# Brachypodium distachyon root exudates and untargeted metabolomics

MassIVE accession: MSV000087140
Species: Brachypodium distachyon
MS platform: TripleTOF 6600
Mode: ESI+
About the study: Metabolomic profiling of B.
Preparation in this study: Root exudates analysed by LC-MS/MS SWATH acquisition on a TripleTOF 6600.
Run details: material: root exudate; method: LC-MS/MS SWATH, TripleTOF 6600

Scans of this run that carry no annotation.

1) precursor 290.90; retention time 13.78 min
86.0958:999 188.0685:784 218.0338:448 136.0741:369 146.0584:365 116.0693:335 196.0609:323 157.1312:204 136.9644:195 129.1005:156 133.9463:153 136.9176:151 205.0944:128 70.0644:127 118.9225:123 151.9410:120 202.1055:119 175.1046:117 144.0784:110 118.0641:107 72.0802:103 189.0721:100 138.9621:96 214.9783:94 69.0694:86 132.0780:80 159.0891:73 118.0835:73

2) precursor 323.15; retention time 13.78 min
159.1105:999 196.0620:872 86.0961:864 163.9843:644 179.9617:530 116.0694:527 218.0311:526 152.9426:452 234.0073:410 251.9780:391 72.0805:306 120.0794:271 70.0651:269 245.1823:264 187.1406:257 170.9145:256 249.9788:249 114.0894:216 241.9970:209 154.9397:205 172.9108:189 173.1251:179 173.0897:155 101.9484:152 253.9749:150 148.9608:136 132.1000:133 100.0750:130

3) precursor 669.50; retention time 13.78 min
196.0617:999 234.0151:344 413.0859:275 606.2162:247 385.2374:230 590.2392:224 218.0388:201 358.1667:184 429.0634:153 391.1143:116 116.0694:114 568.2640:113 272.1562:104 288.1876:98 263.1353:94 86.0959:87 292.1247:87 70.0647:82 414.0858:79 591.2424:79 169.1314:74 447.0326:73 445.0323:71 624.1291:70 197.0654:69 607.2188:68 296.0431:64 211.1409:63

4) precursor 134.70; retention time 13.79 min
58.9876:999 62.9895:948 82.9907:604 74.9785:455 50.9718:350 81.9890:289 72.9366:241 75.9798:144 101.9962:134 61.0111:128 85.9646:116 84.9579:115 73.9732:113 55.9342:113 78.0128:112 86.9564:102 102.9686:101 57.9338:97 103.9937:97 64.9851:82 62.0175:80 116.9082:77 102.9966:66 104.9658:64 121.0870:63 91.0034:57 56.9641:56 63.9958:55

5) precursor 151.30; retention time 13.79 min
72.9365:999 57.9343:367 102.9284:205 55.9338:178 59.9296:177 87.9065:152 62.9898:148 74.9338:118 132.9375:109 117.9145:100 120.9198:90 130.9504:86 61.0095:85 135.0270:79 135.9257:73 116.9072:70 119.9160:70 100.9141:67 61.9264:65 71.9277:65 84.0415:56 78.0118:54 70.9402:52 62.0165:50 79.0195:49 105.9129:49 56.0495:49 135.9443:46

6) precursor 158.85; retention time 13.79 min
79.0207:999 63.9973:583 61.0099:168 119.9178:103 58.0648:67 57.9337:67 120.9240:57 62.0183:56 62.9886:52 56.9634:38 80.0219:37 81.0157:36 100.0742:35 135.9453:35 65.9936:35 59.9294:33

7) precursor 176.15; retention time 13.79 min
101.0011:999 134.9534:393 79.0209:227 72.9356:133 101.9217:117 102.9278:96 55.9329:93 56.9412:79 57.9341:72 132.9372:70 70.0635:70 58.9874:62 61.0102:59 63.9989:58 101.9952:57 135.9470:54 119.9178:47 118.9217:47 121.9112:46 100.9128:35 120.9211:34 117.0194:32

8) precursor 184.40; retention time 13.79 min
174.0047:999 130.9511:231 119.0003:144 102.9672:143 79.0199:128 175.0044:117 84.9575:94 108.0282:88 181.9525:72 100.9880:70 179.0002:64 56.0494:64 103.9393:61 100.0748:53 70.0640:51 91.0515:48 101.9950:45 104.9294:41 61.0099:40 175.9988:38 102.9127:38 145.9729:38 63.9961:35 84.0789:32 57.9337:32 180.0615:30 144.9641:30

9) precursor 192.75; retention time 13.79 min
100.0746:999 114.0897:281 70.0644:228 189.9812:178 152.0360:147 56.0493:130 176.0006:92 118.9223:89 175.0054:71 174.0037:65 119.9168:62 72.9356:61 108.0087:59 87.0670:58 100.9118:47 79.0201:46 86.0585:43 57.0564:41 61.0095:39 84.0795:37 101.0777:36 56.9644:33 146.9401:32

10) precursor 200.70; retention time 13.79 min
197.0619:999 198.0595:899 100.0748:802 135.9475:688 101.0776:531 57.9339:429 120.9218:428 119.9163:409 163.9528:317 157.0869:288 137.9405:251 79.0195:209 59.9284:204 70.0644:183 56.0490:180 72.9359:159 122.9193:154 121.9099:142 115.0924:139 114.0888:125 61.0111:125 134.9186:111 71.0686:111 165.9444:95 156.0768:84 191.9382:80 180.9556:78 102.9262:77

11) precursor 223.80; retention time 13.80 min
103.0051:999 146.9942:607 142.9893:258 105.0015:163 127.9665:132 104.0047:127 196.0610:102 128.9443:100 79.0197:96 148.9903:89 130.9586:84 147.9959:68 87.9824:63 61.0098:53 126.9569:49 62.0168:47 100.9887:45 205.9548:45 100.0742:43 174.9496:42 134.9533:41 174.0041:39

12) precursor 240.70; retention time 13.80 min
86.0957:999 163.9831:435 148.9606:353 196.0600:169 218.0290:128 165.9811:80 150.9586:70 164.9843:63 132.0979:57 85.9714:53 149.9604:44 84.9576:38 174.0039:36 168.9159:35

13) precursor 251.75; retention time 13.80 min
170.9134:999 168.9153:881 196.0613:869 218.0307:714 153.8913:619 172.9105:544 134.9461:451 234.0069:435 155.8897:433 119.9156:369 174.0041:301 86.0960:277 220.0302:162 120.9235:157 219.0325:155 87.0984:149 100.0739:148 157.8877:137 121.9104:136 174.9074:127 136.9344:118 90.9015:80 114.0904:80 124.9982:79 122.9180:78 189.9806:66 197.0632:57 92.9007:56

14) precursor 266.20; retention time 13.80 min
120.0793:999 116.0689:393 70.0646:177 196.0611:139 103.0529:133 121.0823:83 101.9486:74 133.9463:65 134.9390:61 117.0203:58 118.9227:57 179.9611:49 180.9792:44 79.0207:31 196.9767:30

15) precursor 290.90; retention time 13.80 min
86.0960:999 188.0681:614 136.0745:516 146.0578:290 218.0336:242 196.0608:174 116.0689:174 129.1002:148 175.1049:137 205.0956:103 157.1299:103 72.0801:101 69.0696:99 118.0836:97 136.9648:94 171.1113:86 136.9199:85 119.0476:84 144.0789:82 133.9461:82 118.9192:80 91.0532:79 189.0711:75 70.0651:72 132.0786:70 151.9413:68 118.0645:67 159.0904:66

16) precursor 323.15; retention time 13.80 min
86.0956:999 196.0613:963 163.9837:689 116.0690:569 179.9613:547 152.9430:538 218.0305:537 159.1107:497 251.9796:426 234.0078:418 170.9151:347 245.1826:328 120.0792:307 187.1405:291 249.9792:279 70.0644:278 172.9110:250 72.0802:215 154.9395:194 173.0901:188 241.9957:182 296.0419:169 101.9477:168 253.9744:164 100.0741:163 199.1042:160 148.9612:157 114.0891:153

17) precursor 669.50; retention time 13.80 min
196.0617:999 234.0147:358 413.0847:272 606.2148:254 590.2385:239 358.1667:204 218.0386:203 288.1875:202 429.0624:160 568.2615:126 391.1141:122 292.1252:116 116.0695:115 86.0959:111 385.2377:101 263.1349:94 591.2404:82 447.0325:78 414.0864:77 445.0322:76 483.2390:75 624.1277:72 136.0732:71 607.2202:68 296.0426:67 197.0649:65 415.0806:64 295.1606:59

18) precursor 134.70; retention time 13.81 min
58.9877:999 62.9899:817 82.9905:534 74.9771:362 50.9723:310 81.9893:252 72.9363:191 101.9973:131 85.9623:120 84.9577:107 102.9682:104 75.9792:100 78.0124:98 86.9561:96 55.9340:89 103.9952:86 73.9744:86 104.9657:76 121.0856:74 64.9857:71 116.9068:71 57.9340:70 62.0186:68 61.0097:57 91.0044:54 90.0039:48 63.9923:46 83.9900:41

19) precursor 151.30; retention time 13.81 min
72.9366:999 57.9343:319 102.9290:278 59.9292:197 62.9897:170 87.9044:148 55.9334:142 61.0101:130 117.9153:107 132.9408:96 74.9354:89 62.0174:82 71.9289:79 135.9264:78 61.9265:76 119.9167:71 135.0284:69 120.9223:63 116.9066:62 100.9128:62 122.9178:61 70.9402:61 139.9398:60 135.9459:60 108.0248:56 130.9508:54 79.0201:50 84.9575:49

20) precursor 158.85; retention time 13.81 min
79.0204:999 63.9974:586 61.0093:159 119.9172:112 57.9341:60 62.0174:59 120.9223:58 58.0641:54 62.9897:52 56.9646:45 135.9461:45 81.0168:32

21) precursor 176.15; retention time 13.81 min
101.0012:999 134.9545:457 79.0215:273 72.9353:120 101.9193:117 56.9414:101 57.9352:97 70.0649:79 55.9331:77 132.9391:70 102.9277:64 101.9980:61 120.9251:59 138.0551:53 119.9146:52 61.0093:51 118.9249:44 58.9870:44 92.0508:39 59.9299:38 63.9977:38 100.9117:37 135.9475:35 72.0797:33 130.0613:31 121.9188:31

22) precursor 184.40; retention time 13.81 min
174.0031:999 130.9508:190 79.0203:154 102.9687:142 118.9993:135 175.0059:119 108.0277:104 84.9577:71 103.9395:56 56.0490:55 181.9493:49 91.0533:48 178.9992:43 118.0620:40 100.9888:40 104.9301:40 70.0635:40 102.9133:40 101.9942:39 61.0103:39 175.9998:32 145.9709:31

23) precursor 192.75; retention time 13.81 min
100.0747:999 114.0898:289 70.0645:258 189.9821:212 152.0362:145 56.0492:99 118.9223:90 174.0036:88 176.0004:80 79.0203:68 119.9160:64 72.9361:62 175.0050:56 108.0091:55 86.0598:55 87.0664:50 100.9133:46 61.0096:43 57.0560:34 101.0789:33 72.0792:32 134.0246:32

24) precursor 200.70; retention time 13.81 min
197.0626:999 100.0747:726 198.0593:712 135.9464:689 101.0774:443 120.9218:394 57.9339:340 119.9155:334 163.9520:286 137.9434:267 79.0190:266 70.0639:194 157.0836:169 114.0899:166 122.9179:155 59.9303:154 72.9368:152 121.9119:126 105.9006:125 115.0920:113 56.0484:109 165.9458:108 134.9165:93 61.0094:90 102.9296:85 71.0677:81 156.0753:79 87.0649:78

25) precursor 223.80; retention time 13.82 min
103.0052:999 146.9934:631 142.9880:202 105.0034:157 196.0604:143 127.9662:117 79.0205:114 104.0051:112 148.9907:98 128.9461:93 130.9577:88 100.9890:72 87.9819:67 147.9953:58 62.0185:54 120.0801:51 61.0097:49 174.9457:47 100.0750:42 174.0030:36 101.9941:33

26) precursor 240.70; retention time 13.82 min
86.0956:999 163.9838:570 148.9607:422 196.0607:170 218.0295:141 165.9814:97 164.9848:81 150.9584:72 149.9602:68 85.9714:62 132.0983:46 84.9579:44 168.9130:37 174.0025:32

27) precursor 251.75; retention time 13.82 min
170.9137:999 168.9143:824 196.0623:774 218.0296:685 153.8909:621 172.9112:562 155.8898:443 234.0071:424 134.9462:398 119.9156:367 174.0039:239 86.0952:214 120.9225:175 220.0261:162 100.0745:146 219.0300:141 121.9104:137 157.8866:133 174.9059:131 87.0980:128 136.9329:112 90.9019:90 124.9996:81 114.0909:58 122.9173:58 92.9001:56 101.9489:52 169.9149:50

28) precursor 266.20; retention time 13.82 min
120.0797:999 116.0691:420 70.0646:172 103.0531:127 196.0612:122 121.0827:85 101.9486:71 133.9461:69 134.9391:66 118.9232:59 117.0206:52 180.9811:47 179.9608:40

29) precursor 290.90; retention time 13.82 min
86.0959:999 136.0743:769 188.0682:520 146.0583:235 218.0339:200 196.0606:160 175.1052:159 129.1006:154 116.0694:139 119.0476:119 91.0535:118 69.0697:104 72.0802:103 136.9646:91 205.0954:91 118.0835:91 171.1105:87 157.1315:78 133.9458:74 118.0647:69 118.9171:68 70.0652:67 144.0781:65 136.9192:64 151.9412:63 143.1155:61 189.0712:60 159.0888:57

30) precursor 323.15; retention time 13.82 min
196.0618:999 163.9840:816 86.0958:796 179.9608:598 152.9425:589 218.0311:588 116.0688:528 234.0070:441 251.9805:416 70.0649:312 170.9149:305 120.0785:282 187.1405:277 249.9797:272 245.1824:269 172.9104:267 241.9956:231 154.9384:208 296.0428:198 173.0895:197 199.1039:186 148.9614:170 101.9485:167 159.1104:162 253.9756:161 165.9808:149 173.1264:147 72.0795:138

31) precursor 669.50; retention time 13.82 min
196.0616:999 234.0150:358 413.0851:277 288.1879:236 606.2172:227 218.0391:210 590.2403:209 358.1669:169 429.0627:162 391.1152:125 292.1257:117 86.0959:114 116.0695:111 136.0735:109 568.2638:106 295.1604:96 263.1352:94 483.2413:86 445.0311:79 447.0319:78 624.1183:78 197.0643:73 414.0864:72 591.2393:72 415.0831:70 171.1105:66 607.2191:66 296.0423:66

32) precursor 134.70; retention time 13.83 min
58.9877:999 62.9896:889 82.9910:539 74.9784:387 50.9720:344 72.9369:229 81.9892:198 75.9794:134 73.9740:132 85.9605:132 84.9586:117 101.9958:108 78.0122:104 102.9688:92 61.0114:90 86.9564:86 55.9340:81 57.9338:79 116.9085:71 103.9928:71 62.0180:68 103.9683:64 102.9980:61 64.9845:59 104.9635:53 56.9640:52 70.9567:48 63.9935:47

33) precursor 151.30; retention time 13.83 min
72.9361:999 57.9340:334 102.9272:268 87.9047:182 59.9289:181 62.9904:156 55.9336:150 74.9357:111 61.0090:102 61.9266:81 71.9269:81 117.9157:77 120.9241:77 116.9064:74 135.0286:72 135.9228:70 130.9492:58 100.9124:57 132.9373:50 108.0291:49 78.0113:49 137.9412:49 119.9151:48 79.0210:47 88.9125:46 139.9399:46 62.0176:45 70.9399:43

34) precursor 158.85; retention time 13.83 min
79.0205:999 63.9970:521 61.0101:130 119.9161:79 57.9339:65 58.0653:65 120.9233:47 62.0173:46 62.9889:45 81.0157:37 100.0740:37 135.9448:31 56.9634:31

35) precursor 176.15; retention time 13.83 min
101.0021:999 134.9542:463 79.0203:282 72.9374:144 57.9344:133 101.9207:127 70.0634:106 102.9270:99 55.9335:85 61.0088:83 56.9412:81 132.9368:74 101.9986:67 119.9145:51 138.0538:51 101.9483:51 120.9229:48 58.9869:47 100.9129:45 135.9512:45 121.9103:41 118.9230:40 62.0175:36 63.9971:35 117.0191:34 94.8978:32 59.9287:30 149.9328:30

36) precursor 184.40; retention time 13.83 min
174.0052:999 130.9502:234 118.9999:170 79.0202:167 175.0039:160 102.9676:158 108.0269:134 84.9582:87 181.9511:59 100.9877:57 103.9398:57 56.0486:54 101.9929:52 176.0010:51 178.9988:41 91.0519:41 100.0739:40 61.0091:39 70.0638:37 57.9347:37 180.0616:36 104.9286:36 102.9137:32

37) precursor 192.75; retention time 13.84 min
100.0745:999 114.0900:307 70.0650:245 189.9811:207 152.0352:148 56.0490:96 175.0081:91 176.0004:89 118.9232:80 174.0054:73 108.0094:73 79.0203:64 119.9170:63 87.0667:55 72.9363:54 100.9127:52 86.0592:50 61.0101:46 57.0571:44 101.0770:37

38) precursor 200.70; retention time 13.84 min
100.0739:999 197.0646:983 135.9470:948 198.0580:736 101.0779:567 120.9230:542 57.9343:472 119.9149:381 137.9416:296 163.9507:271 70.0642:255 79.0181:196 72.9345:180 114.0865:179 115.0919:155 134.9161:152 121.9101:151 157.0876:150 56.0492:149 59.9294:149 122.9173:142 105.8988:118 165.9469:110 100.9879:101 71.0671:100 61.0100:92 149.9428:70 195.9968:65

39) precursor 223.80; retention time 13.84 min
103.0051:999 146.9938:608 142.9889:283 104.0059:156 105.0021:138 79.0210:99 127.9647:99 130.9582:90 87.9823:86 147.9962:83 196.0619:80 128.9425:78 100.9887:73 148.9920:70 174.9474:61 120.0793:51 61.0092:50 100.0731:48 62.0183:47 134.9517:45 70.0658:44 174.0052:42

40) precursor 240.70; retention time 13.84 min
86.0956:999 163.9840:874 148.9612:663 196.0613:271 218.0302:251 165.9807:151 164.9840:134 150.9569:113 85.9714:93 149.9619:81 84.9588:76 168.9144:62 174.0042:61 132.0986:43 100.0740:42 120.0787:32

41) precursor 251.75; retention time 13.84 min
170.9145:999 196.0611:820 168.9151:807 218.0313:668 153.8913:636 172.9113:528 134.9440:458 234.0068:410 155.8896:368 119.9156:329 174.0046:243 157.8879:158 120.9226:154 219.0310:145 86.0952:137 100.0743:136 174.9068:133 220.0268:133 121.9115:120 136.9345:87 87.0983:77 152.0363:76 114.0895:73 122.9177:71 90.9023:67 124.9987:66 189.9812:60 104.9291:56

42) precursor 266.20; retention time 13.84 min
120.0796:999 116.0697:400 70.0648:181 196.0611:143 103.0531:131 121.0823:84 101.9485:71 133.9461:64 134.9393:63 180.9815:50 118.9230:49 117.0203:46 179.9601:40 249.9787:33 79.0205:32

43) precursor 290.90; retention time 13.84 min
136.0743:999 86.0959:893 188.0682:407 218.0327:214 146.0586:180 196.0613:173 119.0475:145 91.0540:144 129.1005:135 116.0695:131 175.1060:127 118.0841:94 136.9641:91 69.0696:88 72.0807:86 171.1110:80 136.9190:75 133.9463:74 157.1308:73 137.0766:67 70.0646:65 205.0941:65 143.1162:60 144.0784:59 151.9412:59 118.0641:51 87.0990:50 118.9217:49

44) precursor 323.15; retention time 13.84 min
196.0614:999 163.9838:736 86.0956:611 152.9432:565 218.0313:555 179.9610:548 116.0689:503 251.9802:449 234.0075:416 187.1416:343 70.0643:309 170.9141:303 120.0791:299 249.9773:280 154.9404:222 296.0397:220 172.9111:219 241.9951:214 173.0893:205 144.0995:182 243.1307:178 101.9484:172 148.9613:167 100.0750:157 253.9755:152 209.1253:148 199.1034:147 132.1001:142

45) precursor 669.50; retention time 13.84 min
196.0618:999 234.0153:388 413.0858:296 218.0395:219 288.1880:201 429.0634:178 606.2188:162 590.2386:156 136.0739:129 391.1140:120 295.1614:119 358.1673:117 116.0696:115 263.1349:101 86.0962:98 292.1252:86 445.0327:86 447.0325:84 414.0864:80 568.2602:76 415.0817:72 624.1172:72 483.2410:69 296.0423:67 197.0643:66 251.9801:59 171.1105:57 608.1368:55

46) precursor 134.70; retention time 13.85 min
58.9876:999 62.9895:919 82.9912:552 74.9780:447 50.9721:347 81.9898:276 72.9368:210 84.9601:139 75.9804:136 78.0128:117 85.9629:115 101.9957:111 61.0102:101 73.9737:96 86.9543:92 62.0179:87 57.9339:84 103.9947:81 102.9666:80 64.9852:75 104.9656:75 55.9332:73 102.9992:72 56.9637:71 116.9075:67 91.0027:52 103.9683:52 121.0860:51

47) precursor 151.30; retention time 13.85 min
72.9364:999 57.9339:424 102.9285:263 87.9049:226 59.9291:196 55.9343:193 62.9902:184 74.9362:162 61.0103:105 116.9064:102 132.9361:93 130.9498:91 135.0294:90 61.9266:87 135.9253:85 100.9143:81 120.9234:78 135.9461:67 84.0422:65 117.9151:65 137.9423:64 119.9141:62 122.9183:61 62.0180:59 71.9278:57 56.0491:54 124.9156:53 78.0119:47

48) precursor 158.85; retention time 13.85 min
79.0205:999 63.9974:565 61.0096:139 119.9173:106 58.0645:56 57.9336:50 120.9231:45 62.0183:42 62.9889:42 81.0154:40 56.9637:39 100.0747:36 135.9483:34

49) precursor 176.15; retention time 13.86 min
101.0019:999 134.9510:451 79.0199:242 56.9415:143 72.9355:130 101.9194:117 55.9327:96 132.9346:94 102.9288:72 70.0631:71 57.9342:67 135.9492:67 58.9870:59 101.9962:55 61.0112:47 138.0536:45 118.9226:42 130.9470:39 122.9169:37 121.9101:37 120.9221:37 62.0182:35 92.0487:34 100.9135:34 63.9964:31

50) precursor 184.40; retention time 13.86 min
174.0052:999 130.9494:205 79.0197:140 119.0003:129 102.9676:118 108.0262:96 84.9575:88 175.0054:88 100.9916:70 181.9504:60 56.0487:58 103.9385:57 102.9137:47 180.0633:44 100.0728:43 179.0029:43 175.9994:42 70.0644:42 101.9956:40 104.9285:40 57.9327:39 91.0518:35 144.9667:34 102.9992:30 61.0096:30

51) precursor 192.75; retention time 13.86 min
100.0748:999 114.0897:283 70.0647:235 189.9818:166 152.0350:144 56.0493:100 118.9225:93 176.0018:83 174.0051:80 79.0205:72 119.9160:63 72.9365:62 108.0099:60 175.0056:60 87.0652:58 86.0590:51 100.9119:49 61.0099:43 57.0564:42 72.0793:33 101.0764:31 84.0798:31
